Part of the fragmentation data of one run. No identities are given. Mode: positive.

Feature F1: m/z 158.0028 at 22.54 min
**big peaks (over 30%)** 125.0028; 106.9924; 111.9687
**mid-size peaks (5 to 30%)** 97.0081; 78.9977; 129.9792; 95.9739; 139.9632; 70.9425
**small peaks (up to 5%)** 158.0028

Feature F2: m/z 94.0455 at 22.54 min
**big peaks (over 30%)** 71.0297; 62.0244
**mid-size peaks (5 to 30%)** 80.0350
**small peaks (up to 5%)** 72.9883; 57.9932

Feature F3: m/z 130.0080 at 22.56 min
**big peaks (over 30%)** 97.0080; 78.9977
**mid-size peaks (5 to 30%)** 120.0238; 130.0081; 68.9527; 88.9532; 102.0137; 102.0223
**small peaks (up to 5%)** 60.9872; 107.0013

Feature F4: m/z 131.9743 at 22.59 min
**big peaks (over 30%)** 122.0195; 99.0038
**mid-size peaks (5 to 30%)** 90.9037; 104.0092; 80.9934; 97.0082
**small peaks (up to 5%)** 88.0143

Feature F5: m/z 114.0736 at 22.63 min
**big peaks (over 30%)** 91.0579; 73.0474; 72.9378
**mid-size peaks (5 to 30%)** 90.9482
**small peaks (up to 5%)** 108.9588; 75.0268; 61.0111; 79.0549; 69.0705; 103.8521

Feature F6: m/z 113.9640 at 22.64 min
**big peaks (over 30%)** 91.0579; 73.0475; 72.9378
**mid-size peaks (5 to 30%)** 90.9482; 113.9640
**small peaks (up to 5%)** 108.9585; 96.0812; 69.0705; 79.0550; 93.0372

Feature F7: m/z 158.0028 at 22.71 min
**big peaks (over 30%)** 125.0028; 106.9924; 111.9687
**mid-size peaks (5 to 30%)** 97.0081; 129.9790; 78.9976; 95.9740; 139.9635; 70.9424
**small peaks (up to 5%)** 158.0030

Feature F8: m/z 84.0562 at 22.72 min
**big peaks (over 30%)** 84.0562
**small peaks (up to 5%)** 77.9414; 54.9313; 81.0051

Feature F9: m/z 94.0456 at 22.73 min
**big peaks (over 30%)** 71.0298; 62.0245
**small peaks (up to 5%)** 70.9560; 74.0539; 64.0034; 61.8885

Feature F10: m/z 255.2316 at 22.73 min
**big peaks (over 30%)** 213.9226
**mid-size peaks (5 to 30%)** 231.9333; 183.9120; 236.9379; 169.9325; 255.2318; 201.9223; 55.9350; 195.9120
**small peaks (up to 5%)** 121.1014

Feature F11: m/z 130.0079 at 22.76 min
**big peaks (over 30%)** 97.0081; 78.9976; 120.0238
**mid-size peaks (5 to 30%)** 130.0079; 102.0133; 102.0223; 88.9529; 68.9528
**small peaks (up to 5%)** 60.9872; 89.8852

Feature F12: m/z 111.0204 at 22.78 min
**big peaks (over 30%)** 88.0048
**mid-size peaks (5 to 30%)** 97.0099; 83.0610; 56.9655; 78.9995; 64.8890
**small peaks (up to 5%)** 96.0307

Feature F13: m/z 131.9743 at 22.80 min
**big peaks (over 30%)** 122.0195; 99.0037
**mid-size peaks (5 to 30%)** 90.9037; 80.9933; 104.0093
**small peaks (up to 5%)** 97.0085; 72.9377; 84.0996

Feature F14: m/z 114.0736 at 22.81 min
**big peaks (over 30%)** 91.0579; 73.0474; 72.9378
**mid-size peaks (5 to 30%)** 90.9482
**small peaks (up to 5%)** 108.9588; 75.0268; 79.0548; 91.0010; 69.0704; 93.0372

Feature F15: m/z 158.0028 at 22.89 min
**big peaks (over 30%)** 125.0028; 106.9923; 111.9687
**mid-size peaks (5 to 30%)** 97.0081; 129.9791; 78.9976; 95.9739; 70.9424; 139.9636
**small peaks (up to 5%)** 158.0029

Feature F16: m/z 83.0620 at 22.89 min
**big peaks (over 30%)** 56.0501; 63.0230; 67.7298; 77.9750

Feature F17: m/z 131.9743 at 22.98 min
**big peaks (over 30%)** 122.0195; 99.0038
**mid-size peaks (5 to 30%)** 104.0089; 90.9037; 80.9933
**small peaks (up to 5%)** 97.0081; 99.1273; 55.9443; 128.0158; 54.9925

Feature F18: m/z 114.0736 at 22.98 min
**big peaks (over 30%)** 91.0579; 73.0475; 72.9378
**mid-size peaks (5 to 30%)** 90.9482
**small peaks (up to 5%)** 108.9589; 93.0370; 69.0704; 75.0266; 79.0546; 53.0412

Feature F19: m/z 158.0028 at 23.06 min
**big peaks (over 30%)** 125.0028; 106.9924; 111.9687
**mid-size peaks (5 to 30%)** 97.0081; 129.9791; 95.9740; 78.9976; 70.9426; 139.9632; 158.0030

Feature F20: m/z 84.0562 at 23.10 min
**big peaks (over 30%)** 84.0562
**mid-size peaks (5 to 30%)** 56.0502

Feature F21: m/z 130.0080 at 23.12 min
**big peaks (over 30%)** 97.0081; 78.9976
**mid-size peaks (5 to 30%)** 120.0240; 88.9531; 130.0081; 102.0134; 68.9527
**small peaks (up to 5%)** 125.0025; 84.0120; 60.9872

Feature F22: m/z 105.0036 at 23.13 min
**big peaks (over 30%)** 105.0037; 86.9933; 68.9828
**mid-size peaks (5 to 30%)** 57.8992

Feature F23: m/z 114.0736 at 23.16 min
**big peaks (over 30%)** 91.0579; 73.0474; 72.9378
**mid-size peaks (5 to 30%)** 90.9482
**small peaks (up to 5%)** 108.9587; 75.0266; 96.0811; 93.0371; 69.0704; 94.0351

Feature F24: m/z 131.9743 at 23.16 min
**big peaks (over 30%)** 122.0195; 99.0037
**mid-size peaks (5 to 30%)** 104.0091; 90.9038; 80.9932
**small peaks (up to 5%)** 97.0082; 72.9378; 78.0725; 117.8564; 73.0147

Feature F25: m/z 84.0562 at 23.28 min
**big peaks (over 30%)** 84.0562
**mid-size peaks (5 to 30%)** 56.0501

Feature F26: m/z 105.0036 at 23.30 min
**big peaks (over 30%)** 86.9933; 105.0036; 68.9828
**mid-size peaks (5 to 30%)** 77.0861

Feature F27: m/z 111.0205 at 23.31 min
**big peaks (over 30%)** 88.0048
**mid-size peaks (5 to 30%)** 97.0100; 78.9995; 69.0452; 87.0377; 101.0256; 56.9657; 87.8883

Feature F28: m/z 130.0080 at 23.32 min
**big peaks (over 30%)** 97.0080; 78.9975; 120.0238
**mid-size peaks (5 to 30%)** 102.0134; 88.9529; 130.0079; 102.0220
**small peaks (up to 5%)** 125.0027; 84.0116; 107.0011

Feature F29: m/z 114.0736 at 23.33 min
**big peaks (over 30%)** 91.0579; 73.0474; 72.9377
**mid-size peaks (5 to 30%)** 90.9482
**small peaks (up to 5%)** 96.0813; 108.9587; 75.0266; 79.0549; 68.0499; 93.0375

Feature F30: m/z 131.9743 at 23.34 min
**big peaks (over 30%)** 122.0195; 99.0037
**mid-size peaks (5 to 30%)** 90.9037; 104.0090; 80.9934
**small peaks (up to 5%)** 97.0083; 78.9976; 126.9985

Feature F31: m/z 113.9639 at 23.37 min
**big peaks (over 30%)** 91.0579; 73.0474; 72.9378
**mid-size peaks (5 to 30%)** 90.9482; 113.9641
**small peaks (up to 5%)** 75.0265; 79.0547; 108.9586; 66.0494; 61.0111

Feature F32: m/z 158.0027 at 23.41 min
**big peaks (over 30%)** 125.0027; 106.9923; 111.9687
**mid-size peaks (5 to 30%)** 97.0080; 129.9792; 78.9976; 139.9634; 95.9739; 70.9425
**small peaks (up to 5%)** 158.0029

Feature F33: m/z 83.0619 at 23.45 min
**big peaks (over 30%)** 56.0502; 51.2528; 60.9032

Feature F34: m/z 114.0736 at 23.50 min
**big peaks (over 30%)** 91.0579; 73.0474; 72.9378
**mid-size peaks (5 to 30%)** 90.9483
**small peaks (up to 5%)** 75.0267; 61.0111; 108.9586; 93.0372; 67.0547

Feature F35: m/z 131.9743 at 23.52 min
**big peaks (over 30%)** 122.0195; 99.0037
**mid-size peaks (5 to 30%)** 90.9038; 104.0091; 80.9932
**small peaks (up to 5%)** 98.8820; 97.0077

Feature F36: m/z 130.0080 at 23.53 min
**big peaks (over 30%)** 97.0081; 78.9976; 120.0238
**mid-size peaks (5 to 30%)** 130.0082; 88.9531; 68.9527; 102.0222; 102.0135
**small peaks (up to 5%)** 60.9874; 88.9908

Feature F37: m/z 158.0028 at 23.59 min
**big peaks (over 30%)** 125.0028; 106.9924; 111.9688
**mid-size peaks (5 to 30%)** 97.0081; 129.9792; 78.9976; 139.9633; 95.9741; 70.9424; 158.0029

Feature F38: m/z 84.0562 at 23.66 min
**big peaks (over 30%)** 84.0562
**mid-size peaks (5 to 30%)** 56.0504; 67.0553
**small peaks (up to 5%)** 57.9229

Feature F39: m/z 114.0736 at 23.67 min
**big peaks (over 30%)** 91.0579; 73.0474; 72.9378
**mid-size peaks (5 to 30%)** 90.9483
**small peaks (up to 5%)** 108.9585; 75.0266; 93.0374; 69.0749; 61.0112; 69.0102

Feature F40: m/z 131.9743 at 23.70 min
**big peaks (over 30%)** 122.0195; 99.0038
**mid-size peaks (5 to 30%)** 90.9039; 80.9932; 104.0091
**small peaks (up to 5%)** 80.9509; 75.0267

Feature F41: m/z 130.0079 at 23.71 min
**big peaks (over 30%)** 97.0081; 78.9976; 120.0238
**mid-size peaks (5 to 30%)** 130.0083; 84.0117
**small peaks (up to 5%)** 68.9528; 106.9921; 88.9532; 102.0223; 107.0013

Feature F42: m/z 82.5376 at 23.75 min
**big peaks (over 30%)** 71.0298; 62.0245
**mid-size peaks (5 to 30%)** 55.0549
**small peaks (up to 5%)** 66.8874; 79.0401

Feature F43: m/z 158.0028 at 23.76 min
**big peaks (over 30%)** 125.0028; 106.9924; 111.9687
**mid-size peaks (5 to 30%)** 97.0080; 129.9792; 78.9976; 70.9424; 158.0027; 139.9633; 95.9738

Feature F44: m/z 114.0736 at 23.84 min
**big peaks (over 30%)** 91.0579; 73.0474; 72.9377
**mid-size peaks (5 to 30%)** 90.9482
**small peaks (up to 5%)** 108.9585; 96.0810; 79.0548; 55.9350; 77.0513; 72.0812

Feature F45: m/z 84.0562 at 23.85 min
**big peaks (over 30%)** 84.0562
**mid-size peaks (5 to 30%)** 56.0502
**small peaks (up to 5%)** 75.0107; 51.0786; 75.9758

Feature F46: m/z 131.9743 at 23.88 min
**big peaks (over 30%)** 122.0195; 99.0038
**mid-size peaks (5 to 30%)** 90.9037; 80.9934; 104.0092
**small peaks (up to 5%)** 88.0144; 72.9378; 58.9696

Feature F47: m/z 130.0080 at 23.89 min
**big peaks (over 30%)** 97.0081; 78.9977; 120.0239
**mid-size peaks (5 to 30%)** 130.0078; 88.9530; 102.0134; 102.0222
**small peaks (up to 5%)** 107.0009; 106.9923; 112.0065

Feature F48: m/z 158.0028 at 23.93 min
**big peaks (over 30%)** 125.0028; 106.9923; 111.9687
**mid-size peaks (5 to 30%)** 97.0081; 129.9792; 78.9977; 139.9631; 95.9739; 70.9425
**small peaks (up to 5%)** 158.0031

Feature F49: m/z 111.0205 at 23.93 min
**big peaks (over 30%)** 88.0048
**mid-size peaks (5 to 30%)** 97.0101; 78.9996; 79.0385; 106.0046; 73.9472; 52.9881

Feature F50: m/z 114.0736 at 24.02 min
**big peaks (over 30%)** 91.0579; 73.0475; 72.9378
**mid-size peaks (5 to 30%)** 90.9482
**small peaks (up to 5%)** 75.0268; 79.9364; 50.9464

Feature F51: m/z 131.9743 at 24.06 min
**big peaks (over 30%)** 122.0195; 99.0037
**mid-size peaks (5 to 30%)** 90.9038; 104.0089; 80.9934
**small peaks (up to 5%)** 72.9378; 51.0266; 88.0142

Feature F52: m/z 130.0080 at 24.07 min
**big peaks (over 30%)** 97.0081; 78.9977
**mid-size peaks (5 to 30%)** 120.0239; 130.0083; 88.9531; 102.0133
**small peaks (up to 5%)** 84.0121; 107.0013; 88.9907; 125.0028

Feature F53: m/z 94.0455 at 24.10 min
**big peaks (over 30%)** 71.0298; 62.0245
**small peaks (up to 5%)** 50.9238; 52.9796

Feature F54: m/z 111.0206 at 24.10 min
**big peaks (over 30%)** 88.0048
**mid-size peaks (5 to 30%)** 97.0099; 78.9996; 55.0187

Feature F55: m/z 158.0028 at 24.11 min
**big peaks (over 30%)** 125.0028; 106.9923; 111.9687
**mid-size peaks (5 to 30%)** 97.0081; 129.9793; 78.9977; 95.9739; 70.9424; 139.9634
**small peaks (up to 5%)** 158.0028

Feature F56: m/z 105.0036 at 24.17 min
**big peaks (over 30%)** 105.0036; 86.9932; 68.9827
**mid-size peaks (5 to 30%)** 84.9602; 56.9654

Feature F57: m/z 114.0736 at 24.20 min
**big peaks (over 30%)** 91.0579; 73.0474; 72.9378
**mid-size peaks (5 to 30%)** 90.9482
**small peaks (up to 5%)** 75.0268; 93.0370; 69.0705; 108.9583; 96.0814; 65.9721

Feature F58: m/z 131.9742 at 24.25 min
**big peaks (over 30%)** 122.0195
**mid-size peaks (5 to 30%)** 99.0038; 104.0090; 90.9037; 80.9934
**small peaks (up to 5%)** 97.0081; 72.9378; 84.0559; 60.9870; 62.9862

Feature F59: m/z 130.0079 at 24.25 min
**big peaks (over 30%)** 97.0081; 78.9976; 120.0238
**mid-size peaks (5 to 30%)** 102.0135; 130.0083; 102.0221; 88.9531
**small peaks (up to 5%)** 106.9921; 116.9404; 96.8631

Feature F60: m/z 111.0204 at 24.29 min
**big peaks (over 30%)** 88.0048
**mid-size peaks (5 to 30%)** 97.0100; 78.9994; 56.9654; 70.0658; 68.9130; 64.0394

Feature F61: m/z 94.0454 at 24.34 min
**big peaks (over 30%)** 71.0298
**mid-size peaks (5 to 30%)** 62.0245; 71.5300
**small peaks (up to 5%)** 90.2403; 86.3944

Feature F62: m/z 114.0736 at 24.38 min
**big peaks (over 30%)** 91.0579; 73.0474; 72.9378
**mid-size peaks (5 to 30%)** 90.9482
**small peaks (up to 5%)** 93.0371; 75.0267; 72.9036; 60.0050

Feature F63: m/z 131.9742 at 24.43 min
**big peaks (over 30%)** 122.0195; 99.0037
**mid-size peaks (5 to 30%)** 90.9037; 104.0091; 80.9934
**small peaks (up to 5%)** 126.9983; 97.0081; 108.9879; 101.0183; 81.9268

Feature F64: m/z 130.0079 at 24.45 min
**big peaks (over 30%)** 97.0080; 120.0238; 78.9976
**mid-size peaks (5 to 30%)** 130.0080; 88.9531; 102.0134; 68.9527; 125.0029
**small peaks (up to 5%)** 102.0224; 70.9803

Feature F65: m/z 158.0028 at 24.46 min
**big peaks (over 30%)** 125.0027; 106.9923; 111.9687
**mid-size peaks (5 to 30%)** 97.0081; 129.9790; 78.9975; 70.9425; 95.9741; 139.9629; 158.0027

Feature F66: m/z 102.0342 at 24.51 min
**big peaks (over 30%)** 56.9655; 79.0185; 70.0133
**mid-size peaks (5 to 30%)** 61.0080; 88.0237
**small peaks (up to 5%)** 85.0291; 97.0081; 60.0450; 74.0606; 84.0449

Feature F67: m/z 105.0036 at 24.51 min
**big peaks (over 30%)** 105.0036; 86.9933; 68.9828
**mid-size peaks (5 to 30%)** 95.9273; 85.8675

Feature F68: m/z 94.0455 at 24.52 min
**big peaks (over 30%)** 71.0297; 62.0245
**mid-size peaks (5 to 30%)** 89.0828
**small peaks (up to 5%)** 80.0351

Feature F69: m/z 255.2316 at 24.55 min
**big peaks (over 30%)** 213.9225
**mid-size peaks (5 to 30%)** 183.9123; 231.9331; 169.9328; 236.9378; 255.2319; 195.9122; 201.9226; 55.9351
**small peaks (up to 5%)** 57.0705

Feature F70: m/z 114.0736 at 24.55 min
**big peaks (over 30%)** 73.0475; 91.0579; 72.9378
**mid-size peaks (5 to 30%)** 90.9482
**small peaks (up to 5%)** 75.0266; 93.0372; 96.0812; 95.9002; 79.0546; 69.0704

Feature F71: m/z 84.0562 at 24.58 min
**big peaks (over 30%)** 84.0562
**mid-size peaks (5 to 30%)** 56.0501
**small peaks (up to 5%)** 71.0479

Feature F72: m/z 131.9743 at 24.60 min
**big peaks (over 30%)** 122.0195; 99.0037
**mid-size peaks (5 to 30%)** 104.0089; 80.9932; 90.9037
**small peaks (up to 5%)** 52.9869

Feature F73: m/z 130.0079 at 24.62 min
**big peaks (over 30%)** 97.0081; 78.9976
**mid-size peaks (5 to 30%)** 120.0238; 130.0083; 88.9531
**small peaks (up to 5%)** 68.9527; 102.0134; 106.9924; 102.0223; 70.9803

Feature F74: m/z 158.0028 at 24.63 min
**big peaks (over 30%)** 125.0028; 106.9923; 111.9687
**mid-size peaks (5 to 30%)** 97.0081; 129.9790; 78.9976; 95.9739; 139.9630
**small peaks (up to 5%)** 70.9424; 88.9528

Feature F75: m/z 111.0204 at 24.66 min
**big peaks (over 30%)** 88.0048
**mid-size peaks (5 to 30%)** 106.0044; 97.0100; 78.9994

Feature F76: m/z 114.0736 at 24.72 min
**big peaks (over 30%)** 91.0579; 73.0474; 72.9378
**mid-size peaks (5 to 30%)** 90.9482
**small peaks (up to 5%)** 108.9586; 101.0004; 54.0570; 93.8841; 81.8966; 59.9836

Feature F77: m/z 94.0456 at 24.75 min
**big peaks (over 30%)** 71.0297; 62.0245
**small peaks (up to 5%)** 81.0748; 54.9212

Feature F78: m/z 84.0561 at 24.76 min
**big peaks (over 30%)** 84.0562
**mid-size peaks (5 to 30%)** 56.0502
**small peaks (up to 5%)** 60.9435; 72.9658; 56.0210

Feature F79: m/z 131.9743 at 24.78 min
**big peaks (over 30%)** 122.0195; 99.0037
**mid-size peaks (5 to 30%)** 90.9038; 104.0091; 80.9934
**small peaks (up to 5%)** 113.9641; 97.0081; 52.0647

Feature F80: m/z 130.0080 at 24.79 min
**big peaks (over 30%)** 97.0081; 78.9976; 120.0238
**mid-size peaks (5 to 30%)** 130.0081; 88.9534
**small peaks (up to 5%)** 60.9872; 70.9803; 102.0225; 68.9525; 106.0893

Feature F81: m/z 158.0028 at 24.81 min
**big peaks (over 30%)** 125.0028; 106.9923; 111.9687
**mid-size peaks (5 to 30%)** 97.0080; 78.9977; 129.9791; 95.9740; 70.9424; 139.9632
**small peaks (up to 5%)** 158.0029

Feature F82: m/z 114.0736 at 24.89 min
**big peaks (over 30%)** 91.0579; 73.0475; 72.9378
**mid-size peaks (5 to 30%)** 90.9482
**small peaks (up to 5%)** 108.9585; 96.0810; 111.1200; 78.0731

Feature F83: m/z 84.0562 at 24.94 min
**big peaks (over 30%)** 84.0562
**mid-size peaks (5 to 30%)** 56.0501
**small peaks (up to 5%)** 60.0485; 50.9673

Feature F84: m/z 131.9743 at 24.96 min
**big peaks (over 30%)** 122.0195; 99.0037
**mid-size peaks (5 to 30%)** 104.0091; 90.9037; 80.9932
**small peaks (up to 5%)** 97.0075; 78.9974; 60.9870; 72.9378; 58.0782

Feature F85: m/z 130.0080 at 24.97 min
**big peaks (over 30%)** 97.0080; 78.9976; 120.0238
**mid-size peaks (5 to 30%)** 130.0079; 88.9529; 102.0134; 107.0014
**small peaks (up to 5%)** 102.0222; 84.0120; 125.0029

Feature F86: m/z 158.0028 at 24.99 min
**big peaks (over 30%)** 125.0027; 106.9923; 111.9687
**mid-size peaks (5 to 30%)** 97.0081; 129.9792; 78.9975; 139.9636; 95.9738; 70.9424
**small peaks (up to 5%)** 158.0029

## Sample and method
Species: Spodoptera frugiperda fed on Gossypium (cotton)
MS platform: Q Exactive
Preparation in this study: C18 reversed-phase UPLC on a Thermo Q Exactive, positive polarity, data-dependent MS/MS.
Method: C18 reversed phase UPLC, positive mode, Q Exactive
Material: larval faeces
Data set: Massive Cotton pos gutcontent faeces
Repository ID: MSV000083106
